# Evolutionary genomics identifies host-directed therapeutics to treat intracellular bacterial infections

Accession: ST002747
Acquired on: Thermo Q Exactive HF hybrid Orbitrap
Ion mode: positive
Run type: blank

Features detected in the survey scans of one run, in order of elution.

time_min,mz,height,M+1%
0.83,272.2583,1.5e5,-
0.83,259.2462,8.4e4,-
0.84,278.2478,7.8e4,-
0.84,420.3322,1.3e5,-
0.84,318.2404,7.8e4,-
0.84,624.3073,7.4e4,-
0.84,397.2565,8.1e4,-
0.85,618.3487,3.5e5,36
0.85,623.3039,2.1e5,-
0.85,646.3801,1.5e5,39
0.85,398.1739,1.2e5,-
0.86,337.2349,3.9e5,-
0.87,352.3210,3.5e5,22
0.87,263.2217,2.0e5,-
0.87,332.2796,1.6e5,-
0.87,544.3858,1.3e5,-
0.87,227.2482,1.2e5,-
0.87,357.1469,3.7e5,-
0.87,392.3135,1.6e5,25
0.87,415.3894,1.2e5,34
0.87,346.2952,1.1e5,-
0.87,442.1249,8.2e4,-
0.87,425.1348,7.7e4,-
0.88,368.3008,1.3e5,-
0.88,423.3583,1.1e5,-
0.88,412.3273,8.1e4,-
0.88,308.2794,7.6e4,-
0.88,428.3371,1.7e5,29
0.88,405.2615,7.8e4,-
0.89,361.3142,1.1e5,-
0.89,451.3204,8.8e4,49
0.89,358.1504,8.2e4,-
0.89,404.3373,7.1e4,-
0.89,376.3061,7.9e4,-
0.90,270.3155,4.2e5,20
0.90,414.2417,7.9e4,-
0.91,256.2999,8.1e4,-
0.92,612.5051,9.4e4,36
0.92,327.0780,7.9e4,-
0.92,268.2636,7.0e4,-
0.93,371.3269,4.6e5,26
0.93,350.3056,1.3e5,-
0.93,674.5060,8.0e4,-
0.94,390.2980,7.2e4,-
0.95,293.1352,4.4e5,13
0.95,394.2552,7.8e4,-
0.96,444.3685,1.1e5,-
0.96,380.2399,1.1e5,-
0.97,456.3684,8.3e4,-
0.97,416.3372,1.7e5,-
0.98,421.2923,7.4e4,-
0.98,556.2657,3.2e5,-
0.98,584.2978,2.2e5,40
0.98,323.1231,8.6e4,-
0.99,583.2766,7.1e4,-
0.99,561.2211,1.5e5,30
0.99,372.3105,1.0e5,-
0.99,557.2693,1.1e5,-
1.00,300.2897,1.1e5,-
1.00,368.3159,8.3e4,-
1.00,332.9464,1.1e5,-
1.00,330.9487,1.6e5,-
1.01,577.3850,2.6e5,38
1.02,366.2999,7.3e4,-
1.03,416.2676,9.7e4,-
1.03,319.2845,9.6e4,-
1.03,339.1577,7.5e4,-
1.03,496.3039,1.7e5,36
1.03,528.2728,8.1e4,23
1.03,302.3054,2.1e5,26
1.04,459.3559,9.8e4,-
1.04,371.1628,3.3e5,21
1.04,437.3741,2.1e5,-
1.04,412.1897,1.1e5,26
1.05,320.1791,7.4e4,-
1.06,321.2636,4.1e5,17
1.06,294.2639,3.4e5,18
1.06,322.2953,3.0e5,25
1.06,299.2192,1.3e5,-
1.06,426.3431,1.1e5,-
1.06,470.3689,8.5e4,-
1.06,338.2901,4.0e5,19
1.06,366.3215,1.1e5,-
1.06,329.3162,9.5e4,-
1.07,320.2564,7.3e4,-
1.08,523.4951,1.5e5,38
1.08,460.2932,1.3e5,-
1.09,577.3848,3.2e5,29
1.09,363.3105,7.2e4,-
1.09,509.4795,1.5e5,33
1.09,365.1360,1.1e5,-
1.09,818.4536,7.4e4,44
1.10,388.2118,1.0e5,26
1.10,318.3002,7.9e4,-
1.11,442.3878,7.2e4,-
1.12,504.3201,1.3e5,31
1.12,400.3420,2.2e5,27
1.12,377.2662,2.2e5,22
1.12,296.2584,8.5e4,-
1.14,440.3583,1.2e5,23
1.14,451.3038,7.8e4,-
1.14,256.2999,1.1e5,-
1.16,548.3464,1.5e5,35
1.16,228.2687,1.4e5,20
1.16,502.2934,9.1e4,43
1.16,314.1468,1.1e5,-
1.16,474.3793,8.1e4,-
1.17,351.0994,1.9e5,23
1.17,592.3731,1.8e5,34
1.17,512.4156,3.2e5,31
1.17,242.2843,3.2e5,20
1.17,414.2639,1.6e5,-
1.18,359.2047,1.3e5,-
1.18,480.2730,7.0e4,-
1.19,374.3266,7.2e4,-
1.19,355.2246,1.0e5,-
1.20,636.3996,1.5e5,-
1.21,680.4263,9.7e4,38
1.22,653.4062,9.3e4,43
1.23,631.3931,1.5e5,70
1.23,272.2585,1.5e5,20
1.23,588.3706,7.0e4,-
1.23,653.9077,7.5e4,53
1.24,609.3799,1.9e5,82
1.24,457.3039,9.8e4,-
1.24,477.3007,9.2e4,-
1.24,639.5777,9.1e4,-
1.25,565.3535,3.1e5,75
1.25,587.3667,2.2e5,72
1.25,472.3407,9.7e4,33
1.25,1068.6477,8.6e4,65
1.26,543.3407,3.0e5,71
1.26,421.2327,2.7e5,22
1.26,554.2882,2.0e5,31
1.26,448.3269,1.1e5,47
1.26,406.2801,4.5e5,26
1.26,499.3142,2.3e5,60
1.26,361.2221,2.1e5,21
1.26,1024.6206,1.1e5,63
1.26,462.3426,8.6e4,-
1.27,521.3273,2.6e5,66
1.27,354.3363,2.0e5,23
1.27,417.4051,1.9e5,29
1.27,980.5946,1.6e5,63
1.27,336.3259,9.3e4,-
1.27,378.2489,7.5e4,-
1.27,392.2645,7.2e4,-
1.27,572.3352,3.9e5,33
1.27,394.3295,3.4e5,21
1.27,892.5422,2.2e5,54
1.27,936.5684,2.0e5,57
1.27,385.1784,1.8e5,27
1.27,368.3159,7.6e4,-
1.28,459.4522,7.2e4,-
1.29,804.4896,2.1e5,45
1.29,528.4107,1.1e5,32
1.29,848.5159,2.1e5,57
1.29,299.3503,2.0e5,-
1.29,308.2795,1.9e5,17
1.29,370.3317,1.5e5,-
1.29,308.2947,1.1e5,24
1.29,313.2352,9.6e4,-
1.30,336.3109,2.2e5,20
1.30,484.3842,1.8e5,-
1.30,415.3895,7.9e4,-
1.30,291.2530,2.9e5,19
1.30,440.3585,2.3e5,29
1.30,352.3059,2.0e5,20
1.30,760.4634,1.8e5,47
1.30,716.4371,1.4e5,51
1.30,392.3134,1.2e5,29
1.30,532.3851,9.4e4,-
1.31,574.2520,1.2e5,-
1.31,672.4105,1.2e5,43
1.31,576.4115,7.5e4,52
1.31,335.2791,1.4e5,24
1.31,408.2715,1.4e5,27
1.31,444.3321,7.9e4,-
1.31,396.3323,2.1e5,-
1.31,488.3587,1.1e5,32
1.32,552.2702,1.8e5,30
1.32,628.3847,9.9e4,-
1.32,584.3586,7.1e4,36
1.32,321.1666,3.7e5,18
1.32,548.3351,1.6e5,40
1.32,422.2870,9.9e4,-
1.32,498.4000,7.8e4,37
1.34,515.3846,1.2e5,-
1.34,667.4661,8.4e4,38
1.35,369.3115,7.1e4,28
1.36,466.3509,1.8e5,-
1.37,298.2742,7.6e4,27
1.37,489.4267,1.8e5,37
1.38,531.4736,7.4e4,-
1.39,332.3312,1.2e5,24
1.39,471.3793,1.2e5,-
1.40,459.4523,9.8e4,-
1.40,417.4052,2.8e5,31
1.40,354.3364,2.7e5,30
1.41,270.1853,1.1e5,26
1.41,473.4682,9.1e4,-
1.42,399.3587,1.7e5,31
1.46,619.4450,1.0e5,38
1.48,471.3795,9.8e4,-
1.49,478.3222,2.3e5,29
1.49,287.1553,7.2e4,-
1.49,496.3406,9.0e4,-
1.50,551.3813,2.5e5,27
1.51,528.3931,2.2e5,-
1.51,574.3507,8.9e4,-
1.52,281.2952,2.3e5,19
1.52,402.3211,7.7e4,38
1.52,522.3561,8.4e4,38
1.52,526.3951,1.1e5,27
1.53,482.3693,1.4e5,29
1.53,458.3841,1.1e5,30
1.54,296.2200,8.4e4,-
1.54,438.3431,1.5e5,31
1.54,394.3164,1.2e5,25
1.54,324.2897,9.5e4,29
1.55,227.2006,8.1e4,-
1.55,355.2461,7.2e4,-
1.55,370.3317,1.3e5,-
1.55,509.3343,1.1e5,-
1.55,531.3161,7.3e4,-
1.55,450.3790,1.4e5,29
1.55,414.3575,1.0e5,24
1.57,557.4449,8.1e4,-
1.58,480.3351,7.8e4,51
1.58,524.3354,3.8e5,31
1.58,330.3367,1.0e5,-
1.59,586.4525,7.0e4,-
1.60,448.2907,1.7e5,-
1.60,403.2328,1.5e5,21
1.60,542.4255,1.1e5,-
1.60,425.2147,2.4e5,26
1.60,854.5839,7.8e4,-
1.60,556.3037,7.5e4,-
1.61,498.3996,2.0e5,29
1.61,513.4193,1.1e5,-
1.61,454.3738,2.7e5,26
1.61,410.3477,2.4e5,-
1.61,350.3264,1.3e5,-
1.61,810.5575,1.1e5,49
1.61,363.3104,7.9e4,-
1.62,375.3216,2.5e5,-
1.62,766.5310,1.5e5,40
1.62,305.2684,1.4e5,-
1.62,352.2460,1.4e5,-
1.62,349.2947,1.2e5,-
1.62,322.2951,1.0e5,-
1.62,374.3021,1.0e5,-
1.63,678.4790,2.2e5,-
1.63,722.5048,1.6e5,-
1.63,611.3383,1.3e5,-
1.63,613.3522,2.1e5,-
1.63,366.3212,2.0e5,-
1.63,694.3166,1.4e5,-
1.63,610.3428,1.3e5,-
1.63,636.5568,9.0e4,-
1.64,529.6195,3.3e5,30
1.64,529.1680,2.2e5,-
1.64,687.3562,2.0e5,-
1.64,530.0902,1.9e5,-
1.64,356.2907,1.4e5,-
1.64,816.0788,1.3e5,-
1.64,651.3051,1.2e5,-
1.64,357.3475,1.0e5,-
1.64,630.3424,9.4e4,-
1.64,276.1990,8.8e4,-
1.64,330.2640,8.1e4,-
1.64,341.3523,7.8e4,-
1.64,512.3949,7.3e4,-
1.64,587.4518,3.8e5,-
1.64,1057.7917,3.6e5,53
1.64,1079.7725,2.9e5,-
1.64,529.6301,2.9e5,-
1.64,351.2560,1.1e5,-
1.64,677.3278,9.7e4,-
1.64,679.4817,9.6e4,-
1.64,293.1957,8.9e4,-
1.64,681.3392,8.0e4,-
1.64,486.3790,7.2e4,-
1.65,609.3398,3.7e5,-
1.65,527.3876,3.3e5,-
1.65,634.4521,2.3e5,47
1.65,649.3505,1.2e5,-
1.65,372.1841,1.1e5,-
1.65,316.2564,1.1e5,-
1.65,530.1836,1.0e5,-
1.65,671.3353,9.7e4,-
1.65,368.3157,9.7e4,-
1.65,749.3267,9.3e4,-
1.65,325.2013,8.4e4,-
1.65,704.3458,8.2e4,-
1.65,758.2206,8.2e4,-
1.65,237.1700,7.7e4,-
1.65,522.5241,7.5e4,-
1.65,639.5753,7.0e4,-
1.65,590.4264,3.5e5,-
1.65,301.7954,2.5e5,-
1.65,386.3085,1.8e5,-
1.65,520.3334,1.1e5,-
1.65,413.3738,8.3e4,-
1.65,390.2980,8.1e4,-
1.65,597.3742,7.8e4,-
1.66,528.6987,1.8e5,-
1.66,1037.7264,9.7e4,-
1.66,358.2223,9.7e4,-
1.66,652.4184,1.3e5,-
1.66,301.1473,9.6e4,-
1.66,309.2266,8.5e4,-
1.66,346.2952,7.2e4,-
1.67,546.4006,2.4e5,-
1.67,502.3739,2.4e5,44
1.67,574.3500,2.0e5,39
1.68,346.3325,1.2e5,-
1.68,486.3463,4.6e5,-
1.68,458.3476,1.7e5,-
1.68,370.2950,8.5e4,-
1.68,589.2750,8.3e4,-
1.69,616.2946,1.7e5,-
1.69,508.3286,8.6e4,-
1.69,414.3223,8.5e4,-
1.69,562.4021,1.1e5,43
1.69,599.3043,9.8e4,-
1.70,576.4179,1.0e5,36
1.70,475.2976,1.0e5,-
1.71,492.3238,1.7e5,-
1.74,532.3035,2.8e5,29
1.74,375.3216,1.5e5,18
1.77,620.4046,7.1e4,-
1.78,356.3158,8.9e4,24
1.78,414.3577,7.4e4,-
1.78,442.3884,1.2e5,-
1.79,419.3135,1.7e5,-
1.81,508.3035,2.8e5,26
1.84,298.3470,2.1e5,24
1.84,455.4574,9.8e4,-
1.84,661.4110,9.2e4,79
1.84,441.4418,1.2e5,-
1.84,400.3983,1.1e5,-
1.84,412.3903,1.0e5,-
1.84,398.3742,9.0e4,26
1.85,491.2925,2.2e5,32
1.85,639.3982,1.5e5,55
1.85,477.3542,1.0e5,-
1.85,608.3920,9.4e4,38
1.86,354.3364,1.3e5,25
1.86,617.3849,1.6e5,79
1.86,508.3209,7.5e4,-
1.87,595.3720,1.6e5,70
1.87,573.3588,1.8e5,69
1.87,372.3473,9.3e4,-
1.87,381.3401,8.5e4,-
1.88,551.3455,1.5e5,70
1.89,300.2897,3.6e5,17
1.89,529.3327,1.0e5,78
1.89,1128.6840,7.2e4,57
1.90,352.3210,2.1e5,28
1.90,374.3029,1.0e5,22
1.90,1084.6573,8.7e4,68
1.90,397.3787,7.9e4,-
1.91,286.3104,2.4e5,-
1.91,1040.6312,9.1e4,66
1.92,952.5784,1.4e5,60
1.92,996.6048,1.3e5,59
1.92,688.5211,1.2e5,49
1.93,645.4981,7.5e4,-
1.93,308.2948,7.1e4,-
1.93,408.2299,1.5e5,-
1.93,251.0468,2.0e5,-
1.93,326.3053,9.4e4,-
1.93,644.4948,1.9e5,-
1.93,464.2928,1.3e5,31
1.93,576.3662,7.7e4,36
1.94,600.4683,2.8e5,37
1.94,450.2771,1.6e5,29
1.95,908.5524,1.2e5,64
1.95,864.5261,1.1e5,59
1.95,348.2875,7.5e4,-
1.95,557.4451,1.1e5,25
1.96,556.4419,3.8e5,-
1.96,522.4368,1.1e5,34
1.96,358.3316,8.2e4,24
1.97,820.4999,9.5e4,58
1.97,776.4735,8.4e4,52
1.97,355.0967,1.4e5,24
1.97,407.3136,1.2e5,-
1.98,407.3365,7.9e4,-
2.00,385.3789,1.5e5,23
2.00,638.4301,7.0e4,-
2.00,336.3111,3.5e5,19
2.00,441.4417,2.6e5,31
2.00,363.3105,2.5e5,21
2.00,364.3423,2.1e5,27
2.00,412.3904,1.7e5,27
2.00,275.2582,8.0e4,-
2.01,319.2844,3.8e5,19
2.01,398.3743,2.0e5,20
